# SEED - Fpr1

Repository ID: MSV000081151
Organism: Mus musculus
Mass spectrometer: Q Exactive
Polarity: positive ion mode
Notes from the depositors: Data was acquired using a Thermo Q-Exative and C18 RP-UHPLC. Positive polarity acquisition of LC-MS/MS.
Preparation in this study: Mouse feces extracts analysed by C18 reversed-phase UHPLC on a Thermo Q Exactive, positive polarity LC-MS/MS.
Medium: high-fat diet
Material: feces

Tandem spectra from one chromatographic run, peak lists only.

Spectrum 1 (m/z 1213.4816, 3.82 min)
mz 1009.9800 intensity 10 / mz 774.2574 intensity 10 / mz 703.2037 intensity 8 / mz 562.1371 intensity 10 / mz 538.2806 intensity 30 / mz 520.2709 intensity 69 / mz 502.2620 intensity 30 / mz 484.2461 intensity 12 /
mz 462.2646 intensity 15 / mz 413.2653 intensity 9 / mz 395.2560 intensity 39 / mz 337.2519 intensity 15 / mz 148.0040 intensity 100 / mz 126.0221 intensity 11

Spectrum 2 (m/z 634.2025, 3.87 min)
mz 554.2438 intensity 4 / mz 537.2371 intensity 16 / mz 536.2352 intensity 100 / mz 520.2661 intensity 7 / mz 518.2233 intensity 8 / mz 502.2573 intensity 3 / mz 500.2137 intensity 6 / mz 484.2498 intensity 3 /
mz 148.0037 intensity 10

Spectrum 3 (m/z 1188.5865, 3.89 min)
mz 789.6179 intensity 5 / mz 593.3334 intensity 58 / mz 573.5834 intensity 5 / mz 469.2633 intensity 4 / mz 468.2495 intensity 8 / mz 462.2688 intensity 5 / mz 447.4769 intensity 5 / mz 345.1797 intensity 7 /
mz 344.1725 intensity 100 / mz 343.1654 intensity 58 / mz 334.9040 intensity 4 / mz 285.0947 intensity 4 / mz 275.8655 intensity 4 / mz 139.9732 intensity 5

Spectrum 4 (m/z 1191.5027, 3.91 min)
mz 498.2898 intensity 11 / mz 480.2782 intensity 28 / mz 463.2704 intensity 9 / mz 462.2671 intensity 100 / mz 345.1788 intensity 8 / mz 337.2518 intensity 47 / mz 319.2424 intensity 19 / mz 227.1431 intensity 15 /
mz 213.1643 intensity 8 / mz 209.1328 intensity 14 / mz 208.0636 intensity 12 / mz 199.1477 intensity 7 / mz 159.1171 intensity 6 / mz 126.0219 intensity 29

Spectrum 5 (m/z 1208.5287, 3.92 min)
mz 498.2900 intensity 23 / mz 480.2775 intensity 32 / mz 463.2688 intensity 12 / mz 462.2669 intensity 100 / mz 337.2525 intensity 41 / mz 319.2420 intensity 24 / mz 241.1962 intensity 5 / mz 227.1435 intensity 13 /
mz 209.1331 intensity 10 / mz 208.0638 intensity 6 / mz 199.1477 intensity 4 / mz 159.1168 intensity 4 / mz 126.0220 intensity 27

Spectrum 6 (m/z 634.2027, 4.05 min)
mz 554.2455 intensity 7 / mz 537.2381 intensity 25 / mz 536.2355 intensity 100 / mz 520.2685 intensity 19 / mz 518.2240 intensity 5 / mz 500.2148 intensity 7 / mz 484.2486 intensity 5 / mz 395.2559 intensity 3 /
mz 148.0038 intensity 23

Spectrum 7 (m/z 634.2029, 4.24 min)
mz 537.2370 intensity 22 / mz 536.2344 intensity 100 / mz 520.2687 intensity 7 / mz 354.8983 intensity 6 / mz 331.1609 intensity 9 / mz 330.1510 intensity 21 / mz 329.1468 intensity 88 / mz 206.0776 intensity 6 /
mz 204.0627 intensity 8 / mz 202.0835 intensity 25 / mz 168.7941 intensity 5 / mz 148.0036 intensity 13 / mz 147.8197 intensity 6 / mz 132.0419 intensity 5

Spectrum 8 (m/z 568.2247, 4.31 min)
mz 545.2087 intensity 20 / mz 528.2028 intensity 12 / mz 527.1985 intensity 100 / mz 509.1878 intensity 17 / mz 491.1767 intensity 7 / mz 465.2553 intensity 5 / mz 448.2468 intensity 5 / mz 447.2421 intensity 46 /
mz 430.2355 intensity 7 / mz 429.2314 intensity 48 / mz 412.2231 intensity 9 / mz 411.2210 intensity 73 / mz 394.2142 intensity 3 / mz 393.2101 intensity 31

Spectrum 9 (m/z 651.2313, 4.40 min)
mz 554.3145 intensity 16 / mz 537.2366 intensity 17 / mz 536.3102 intensity 6 / mz 536.2349 intensity 100 / mz 518.2946 intensity 19 / mz 518.2227 intensity 6 / mz 500.2817 intensity 9 / mz 393.2798 intensity 8 /
mz 375.2669 intensity 30 / mz 319.2429 intensity 10 / mz 295.2038 intensity 6 / mz 265.1950 intensity 26 / mz 251.1788 intensity 8 / mz 126.0225 intensity 7

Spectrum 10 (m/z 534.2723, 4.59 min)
mz 511.2592 intensity 50 / mz 493.2483 intensity 14 / mz 483.2634 intensity 13 / mz 466.2565 intensity 9 / mz 465.2524 intensity 100 / mz 463.2730 intensity 10 / mz 462.2680 intensity 14 / mz 448.2451 intensity 12 /
mz 447.2413 intensity 73 / mz 430.2342 intensity 5 / mz 429.2319 intensity 24 / mz 411.2211 intensity 14 / mz 140.0684 intensity 14 / mz 126.0219 intensity 9

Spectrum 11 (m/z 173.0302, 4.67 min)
mz 150.0143 intensity 100 / mz 149.9403 intensity 4 / mz 148.9770 intensity 9 / mz 132.0037 intensity 22 / mz 130.9667 intensity 4 / mz 130.0399 intensity 5 / mz 122.0193 intensity 62 / mz 99.0033 intensity 9 /
mz 87.0442 intensity 19

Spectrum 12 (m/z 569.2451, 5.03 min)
mz 569.2432 intensity 18 / mz 489.2930 intensity 27 / mz 472.2840 intensity 8 / mz 471.2787 intensity 100 / mz 467.0807 intensity 4 / mz 453.2678 intensity 18 / mz 403.1466 intensity 4 / mz 174.9175 intensity 4 /
mz 140.0678 intensity 6 / mz 129.8462 intensity 4

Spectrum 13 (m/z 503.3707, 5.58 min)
mz 503.3759 intensity 100 / mz 486.2619 intensity 7 / mz 426.3185 intensity 4 / mz 388.8985 intensity 4 / mz 388.4193 intensity 4 / mz 359.0012 intensity 4 / mz 170.1294 intensity 4 / mz 148.0033 intensity 26 /
mz 140.8660 intensity 3 / mz 140.0667 intensity 4 / mz 96.9195 intensity 4 / mz 90.9767 intensity 8 / mz 81.0699 intensity 4 / mz 76.9312 intensity 4

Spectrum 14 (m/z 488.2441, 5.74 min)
mz 452.2242 intensity 5 / mz 447.2185 intensity 15 / mz 430.2120 intensity 14 / mz 429.2086 intensity 82 / mz 427.1922 intensity 13 / mz 412.2018 intensity 16 / mz 411.1983 intensity 100 / mz 409.1825 intensity 15 /
mz 407.1678 intensity 5 / mz 96.9217 intensity 5

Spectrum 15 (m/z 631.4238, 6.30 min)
mz 353.2002 intensity 22 / mz 336.1935 intensity 9 / mz 335.1887 intensity 100 / mz 317.1779 intensity 50

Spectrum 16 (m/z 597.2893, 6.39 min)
mz 482.2901 intensity 6 / mz 465.2867 intensity 15 / mz 464.2823 intensity 100 / mz 463.2690 intensity 5 / mz 462.2669 intensity 14 / mz 354.1743 intensity 5 / mz 339.2679 intensity 11 / mz 215.1797 intensity 6 /
mz 209.1323 intensity 5 / mz 208.0629 intensity 13 / mz 201.1635 intensity 12 / mz 175.1474 intensity 5 / mz 161.1320 intensity 5 / mz 126.0220 intensity 48

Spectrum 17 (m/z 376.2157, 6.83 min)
mz 371.2113 intensity 38 / mz 362.8713 intensity 5 / mz 354.2027 intensity 9 / mz 353.2001 intensity 100 / mz 341.2057 intensity 8 / mz 335.1881 intensity 24 / mz 135.1172 intensity 5 / mz 99.9287 intensity 4 /
mz 90.9765 intensity 5 / mz 80.9481 intensity 6 / mz 55.9831 intensity 4

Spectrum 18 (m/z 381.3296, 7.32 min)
mz 381.3294 intensity 100 / mz 228.7605 intensity 4 / mz 145.0424 intensity 17 / mz 129.0475 intensity 18 / mz 107.9667 intensity 5 / mz 80.9478 intensity 9 / mz 50.0744 intensity 3

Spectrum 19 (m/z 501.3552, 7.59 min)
mz 501.3543 intensity 100 / mz 208.9322 intensity 5 / mz 110.0124 intensity 4 / mz 90.9764 intensity 18 / mz 80.9479 intensity 5 / mz 73.9923 intensity 4 / mz 64.9777 intensity 5 / mz 52.9629 intensity 4

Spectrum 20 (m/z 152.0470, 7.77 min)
mz 152.0472 intensity 25 / mz 138.9798 intensity 9 / mz 133.9747 intensity 11 / mz 115.9640 intensity 18 / mz 113.9638 intensity 7 / mz 111.0202 intensity 26 / mz 100.0142 intensity 17 / mz 98.0072 intensity 13 /
mz 97.0095 intensity 53 / mz 89.0019 intensity 19 / mz 88.0042 intensity 100 / mz 87.0041 intensity 17 / mz 78.9989 intensity 7 / mz 59.0733 intensity 7

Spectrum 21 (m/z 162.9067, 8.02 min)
mz 116.0705 intensity 29 / mz 105.0331 intensity 100 / mz 90.9764 intensity 27 / mz 80.9168 intensity 14

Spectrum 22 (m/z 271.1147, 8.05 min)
mz 271.1151 intensity 100 / mz 221.1679 intensity 8 / mz 184.8882 intensity 11 / mz 162.9984 intensity 8 / mz 135.0027 intensity 14 / mz 97.9515 intensity 6

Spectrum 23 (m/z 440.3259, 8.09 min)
mz 440.3260 intensity 100 / mz 399.2094 intensity 1 / mz 305.2805 intensity 10 / mz 271.1251 intensity 1 / mz 226.9508 intensity 1 / mz 199.0737 intensity 1 / mz 160.0493 intensity 1 / mz 158.9641 intensity 3 /
mz 158.0339 intensity 17 / mz 107.9669 intensity 1 / mz 90.9766 intensity 9 / mz 82.9452 intensity 1 / mz 80.9478 intensity 1 / mz 57.0702 intensity 1

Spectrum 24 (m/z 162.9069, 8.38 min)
mz 116.0705 intensity 16 / mz 105.0336 intensity 100 / mz 90.9767 intensity 26

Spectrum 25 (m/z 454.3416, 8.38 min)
mz 454.3422 intensity 100 / mz 344.2715 intensity 6 / mz 343.2971 intensity 6 / mz 335.7434 intensity 6 / mz 334.4161 intensity 5 / mz 317.0488 intensity 6 / mz 184.8887 intensity 7 / mz 126.8745 intensity 6 /
mz 107.9667 intensity 8 / mz 90.9766 intensity 13 / mz 82.9451 intensity 6 / mz 81.9764 intensity 5 / mz 80.9480 intensity 8

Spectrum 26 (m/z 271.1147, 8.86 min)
mz 271.1150 intensity 100 / mz 225.1096 intensity 4 / mz 184.8890 intensity 66 / mz 162.9975 intensity 5 / mz 148.0873 intensity 4 / mz 135.0026 intensity 15 / mz 84.8952 intensity 3 / mz 57.0703 intensity 3 /
mz 50.9512 intensity 2

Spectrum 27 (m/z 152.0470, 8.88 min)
mz 152.0470 intensity 13 / mz 138.9801 intensity 10 / mz 133.9745 intensity 12 / mz 115.9640 intensity 21 / mz 112.0182 intensity 5 / mz 111.0202 intensity 25 / mz 100.0142 intensity 16 / mz 98.0071 intensity 13 /
mz 97.0095 intensity 53 / mz 89.0019 intensity 22 / mz 88.0042 intensity 100 / mz 87.0040 intensity 20 / mz 78.9988 intensity 7 / mz 73.0286 intensity 6

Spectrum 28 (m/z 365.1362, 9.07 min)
mz 365.1351 intensity 53 / mz 184.8888 intensity 100 / mz 170.9187 intensity 5 / mz 151.0964 intensity 6 / mz 140.0688 intensity 7 / mz 90.9766 intensity 26 / mz 85.9589 intensity 6 / mz 80.9479 intensity 7 /
mz 64.9779 intensity 4 / mz 62.9819 intensity 6

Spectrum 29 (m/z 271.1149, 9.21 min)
mz 271.1151 intensity 100 / mz 225.1104 intensity 3 / mz 185.8888 intensity 7 / mz 184.8887 intensity 51 / mz 162.9985 intensity 6 / mz 148.0875 intensity 3 / mz 135.0029 intensity 15 / mz 124.0871 intensity 4 /
mz 103.1422 intensity 3 / mz 95.8969 intensity 3 / mz 90.9768 intensity 3 / mz 65.9488 intensity 3 / mz 57.0706 intensity 3

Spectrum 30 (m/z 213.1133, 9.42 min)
mz 213.1133 intensity 100 / mz 145.0430 intensity 4 / mz 88.0759 intensity 4 / mz 55.0551 intensity 3

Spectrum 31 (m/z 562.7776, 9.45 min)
mz 533.1656 intensity 4 / mz 495.7510 intensity 5 / mz 433.6814 intensity 6 / mz 226.9516 intensity 18 / mz 158.9638 intensity 51 / mz 108.0137 intensity 4 / mz 90.9766 intensity 100
